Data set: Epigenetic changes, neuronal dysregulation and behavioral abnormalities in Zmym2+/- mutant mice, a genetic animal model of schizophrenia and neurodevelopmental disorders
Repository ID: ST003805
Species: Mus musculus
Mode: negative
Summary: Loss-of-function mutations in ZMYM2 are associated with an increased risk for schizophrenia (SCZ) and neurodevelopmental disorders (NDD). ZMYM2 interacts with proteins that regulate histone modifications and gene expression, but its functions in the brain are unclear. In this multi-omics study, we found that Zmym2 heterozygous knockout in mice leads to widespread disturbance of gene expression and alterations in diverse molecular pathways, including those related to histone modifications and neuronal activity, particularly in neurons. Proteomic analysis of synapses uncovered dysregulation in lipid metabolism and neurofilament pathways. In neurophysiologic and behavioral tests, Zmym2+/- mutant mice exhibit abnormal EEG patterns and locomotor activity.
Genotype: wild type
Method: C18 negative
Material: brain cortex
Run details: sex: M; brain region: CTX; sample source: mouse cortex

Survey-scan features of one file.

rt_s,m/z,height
5,212.105,3.9e5
7,214.079,6.3e5
10,214.080,5.9e5
10,212.106,3.7e5
11,212.061,5.6e5
13,212.106,4.0e5
14,126.964,5.6e5
16,93.034,5.4e5
19,212.107,5.8e5
19,212.046,5.5e5
19,212.085,1.1e6
20,212.043,5.1e5
20,94.981,5.2e5
21,241.899,1.5e6
21,325.184,1.1e6
21,243.899,7.6e5
21,195.906,6.1e5
21,188.912,4.4e5
21,312.172,3.8e5
21,140.986,5.8e5
22,88.988,5.6e5
23,122.976,5.9e5
23,146.962,3.5e5
24,231.894,6.7e5
24,103.920,8.4e5
24,121.029,3.5e5
24,87.925,7.4e5
25,140.986,6.6e5
25,122.976,6.4e5
26,208.936,3.6e5
27,162.893,3.3e5
27,196.976,2.4e6
27,172.991,1.8e6
27,140.986,6.7e5
27,88.988,6.6e5
27,191.946,6.4e5
27,122.976,6.3e5
27,180.912,4.4e5
28,187.905,5.1e5
28,87.008,3.6e5
30,180.981,1.4e6
30,122.976,6.7e5
30,226.986,3.8e5
31,140.986,6.9e5
32,140.986,6.3e5
32,205.915,3.3e5
32,103.920,7.8e5
33,175.968,2.4e6
34,286.974,2.0e6
34,114.989,1.2e6
34,278.915,7.3e5
34,208.961,6.7e5
34,386.939,6.6e5
34,302.952,6.5e5
34,156.963,6.2e5
34,400.954,4.6e5
34,320.954,3.9e5
34,225.926,3.7e5
34,174.956,2.2e6
34,130.984,1.7e6
34,288.936,1.6e6
34,164.935,1.6e6
34,172.994,1.3e6
34,244.964,1.2e6
34,159.979,1.1e6
34,324.897,1.0e6
34,136.940,9.5e5
34,307.907,9.1e5
34,303.964,8.6e5
34,322.941,6.3e5
34,305.926,5.9e5
34,261.954,5.4e5
34,148.949,4.6e5
34,402.916,4.5e5
34,270.943,4.0e5
34,235.922,3.8e5
34,296.902,3.7e5
34,416.932,3.5e5
34,149.937,8.8e5
34,341.887,8.2e5
34,279.911,5.8e5
34,146.962,5.1e5
34,193.926,4.7e5
34,188.971,4.6e5
34,321.922,3.5e5
35,244.897,1.3e6
35,183.917,6.3e5
35,147.921,6.2e5
35,227.907,5.1e5
35,217.878,4.2e5
35,198.904,5.4e5
35,155.893,4.3e5
36,259.078,5.8e5
36,186.970,4.1e5
36,232.922,3.5e5
37,226.966,1.9e6
37,225.099,1.5e6
37,362.941,3.7e5
37,164.947,3.5e5
37,240.981,3.4e5
37,294.953,7.4e5
37,378.915,6.6e5
37,186.929,5.6e5
37,310.927,5.5e5
37,254.917,4.0e5
37,140.980,3.9e5
37,131.082,1.2e6
37,307.102,8.2e5
37,270.890,6.4e5
37,394.889,5.0e5
37,240.118,3.8e5
37,213.085,2.5e6
37,241.091,1.8e6
37,281.924,4.0e5
37,349.911,3.9e5
37,297.898,3.7e5
38,365.034,5.2e5
38,381.008,4.1e5
38,433.021,3.7e5
38,145.949,9.4e5
38,229.059,7.7e5
38,620.844,5.6e5
38,393.040,4.3e5
38,365.885,4.2e5
38,536.883,4.2e5
38,516.982,3.4e5
38,173.104,2.7e6
38,552.857,1.4e6
38,257.065,5.3e5
38,384.935,5.1e5
38,448.995,4.8e5
39,468.896,1.0e6
39,570.829,7.6e5
39,788.768,6.0e5
39,532.956,3.8e5
39,409.014,3.5e5
39,316.947,2.4e6
39,400.908,2.2e6
39,704.805,6.4e5
39,263.097,5.4e5
39,477.001,4.5e5
39,638.817,4.2e5
39,636.818,1.5e6
39,804.741,1.3e6
39,130.957,9.9e5
39,464.969,3.6e5
39,720.780,1.5e6
39,734.795,7.0e5
39,818.756,4.9e5
39,417.886,4.1e5
40,654.790,9.7e5
40,822.714,7.5e5
40,582.846,1.5e6
40,750.769,1.1e6
40,418.880,7.2e5
40,834.731,6.8e5
40,330.963,6.0e5
40,482.911,4.2e5
40,362.911,2.9e6
40,278.949,2.8e6
40,652.792,2.8e6
40,514.859,2.6e6
40,736.753,2.4e6
40,598.820,2.2e6
40,346.937,1.9e6
40,430.898,1.8e6
40,262.975,1.5e6
40,666.807,1.5e6
40,498.885,1.5e6
40,836.689,1.3e6
40,194.988,9.6e5
40,528.874,8.0e5
40,532.831,7.8e5
40,414.924,7.1e5
40,612.836,7.0e5
40,566.872,6.7e5
40,486.867,5.2e5
40,596.861,5.0e5
40,334.918,4.8e5
40,680.823,4.4e5
40,512.901,4.1e5
40,249.963,3.9e5
40,292.965,3.9e5
40,604.775,3.4e5
40,672.763,3.3e5
40,752.728,2.9e6
40,446.872,2.2e6
40,682.782,1.8e6
40,820.715,1.5e6
40,698.756,1.3e6
40,544.848,8.0e5
40,650.834,7.0e5
40,696.797,5.9e5
40,628.810,5.6e5
40,460.887,5.5e5
40,768.741,4.9e5
40,444.913,4.8e5
40,784.716,4.7e5
40,712.771,4.3e5
41,768.701,2.2e6
41,766.743,1.3e6
41,782.717,9.2e5
41,786.674,6.7e5
41,392.900,4.5e5
41,333.925,4.3e5
41,798.691,3.9e5
41,536.788,3.9e5
41,780.760,3.6e5
41,764.785,3.5e5
41,530.833,2.8e6
41,518.815,2.4e6
41,614.794,2.1e6
41,142.975,1.7e6
41,784.675,1.0e6
41,310.897,9.2e5
41,376.926,5.5e5
41,632.766,5.4e5
41,476.861,3.7e5
41,212.920,2.8e6
41,294.923,2.5e6
41,378.885,2.4e6
41,464.804,2.3e6
41,462.846,1.8e6
41,546.807,1.7e6
41,700.714,1.7e6
41,548.765,1.6e6
41,129.976,1.3e6
41,630.768,1.2e6
41,394.858,9.0e5
41,210.962,8.4e5
41,550.763,7.9e5
41,632.726,7.9e5
41,286.864,7.0e5
41,714.729,6.8e5
41,517.819,6.6e5
41,478.819,6.0e5
41,560.822,5.0e5
41,562.781,4.9e5
41,634.725,4.5e5
41,716.689,4.2e5
41,302.838,3.8e5
42,557.901,1.8e6
42,657.836,1.8e6
42,589.849,1.7e6
42,641.862,1.5e6
42,725.824,1.4e6
42,741.798,1.2e6
42,306.018,9.5e5
42,709.850,7.5e5
42,541.927,7.2e5
42,521.861,6.9e5
42,757.772,6.8e5
42,825.760,6.8e5
42,793.811,6.7e5
42,625.888,6.6e5
42,671.851,6.1e5
42,587.890,6.1e5
42,435.942,5.4e5
42,571.917,5.3e5
42,605.822,5.0e5
42,655.877,4.9e5
42,603.863,4.9e5
42,503.929,4.7e5
42,739.840,4.6e5
42,519.903,4.4e5
42,407.951,3.8e5
42,755.814,3.7e5
42,214.919,3.6e5
42,421.927,3.0e6
42,405.953,2.7e6
42,337.966,2.7e6
42,321.992,2.5e6
42,573.875,2.4e6
42,489.914,2.4e6
42,505.888,2.1e6
42,473.940,1.4e6
42,353.939,1.3e6
42,389.979,1.2e6
42,673.810,1.2e6
42,254.004,1.2e6
42,437.900,1.1e6
42,194.103,1.0e6
42,809.786,1.0e6
42,238.030,9.7e5
42,591.847,6.7e5
42,675.809,5.6e5
42,827.759,5.1e5
42,714.893,4.8e5
42,419.968,4.7e5
42,630.933,4.6e5
42,269.978,4.4e5
42,457.966,4.2e5
42,478.984,4.0e5
42,546.971,4.0e5
42,782.882,3.8e5
42,463.011,3.6e5
42,562.945,3.6e5
42,759.770,3.4e5
42,243.075,3.7e5
42,206.103,3.6e5
42,365.972,2.6e6
42,242.079,1.9e6
42,282.010,1.6e6
42,227.101,1.4e6
43,255.107,2.9e6
43,156.028,1.8e6
43,112.051,1.5e6
43,241.091,1.4e6
43,231.013,8.4e5
43,223.973,6.2e5
43,172.001,5.5e5
43,154.947,5.3e5
43,232.924,3.7e5
43,273.060,3.0e6
43,305.068,3.0e6
43,288.060,2.6e6
43,230.039,2.4e6
43,308.062,2.4e6
43,324.036,2.1e6
43,268.103,1.7e6
43,254.088,1.5e6
43,215.039,1.4e6
43,271.103,1.4e6
43,316.085,9.6e5
43,633.126,7.9e5
43,649.100,7.2e5
43,289.115,6.9e5
43,189.067,5.1e5
43,383.114,3.9e5
43,533.104,3.6e5
43,74.024,3.1e6
43,277.058,2.7e6
43,314.096,2.3e6
43,292.058,2.2e6
43,315.071,2.1e6
43,261.131,1.9e6
43,293.032,1.8e6
43,79.957,1.3e6
43,276.131,1.3e6
43,330.070,1.2e6
43,303.012,1.2e6
43,291.131,1.2e6
43,387.164,1.1e6
43,109.041,9.9e5
43,241.059,9.9e5
43,174.088,8.9e5
43,334.125,8.8e5
43,173.093,8.7e5
43,575.266,8.1e5
43,189.088,7.9e5
43,113.035,7.9e5
43,168.027,7.6e5
43,487.177,6.0e5
43,101.072,5.9e5
43,154.062,5.7e5
43,321.130,5.7e5
43,266.088,5.4e5
43,280.103,5.2e5
43,125.035,3.9e5
43,221.060,3.3e5
43,271.081,2.9e6
43,287.008,2.6e6
43,293.042,2.3e6
43,328.127,2.2e6
43,281.030,2.2e6
43,402.150,2.0e6
43,302.982,1.9e6
43,779.354,1.9e6
43,275.124,1.8e6
43,585.215,1.7e6
43,309.016,1.6e6
43,309.046,1.4e6
43,286.081,1.1e6
43,189.051,1.0e6
43,320.075,8.8e5
43,239.077,8.8e5
43,302.100,8.4e5
43,454.147,7.8e5
43,117.019,7.6e5
43,161.045,6.8e5
43,203.067,6.8e5
43,444.197,6.7e5
43,397.114,6.0e5
43,543.169,6.0e5
43,402.164,5.5e5
43,72.993,4.0e5
43,618.168,3.7e5
44,261.072,2.6e6
44,569.211,2.3e6
44,527.164,2.3e6
44,386.145,1.8e6
44,255.076,1.7e6
44,329.111,1.5e6
44,287.064,9.9e5
44,438.142,9.2e5
44,710.230,8.3e5
44,229.082,8.0e5
44,242.051,7.7e5
44,233.077,7.5e5
44,215.032,6.5e5
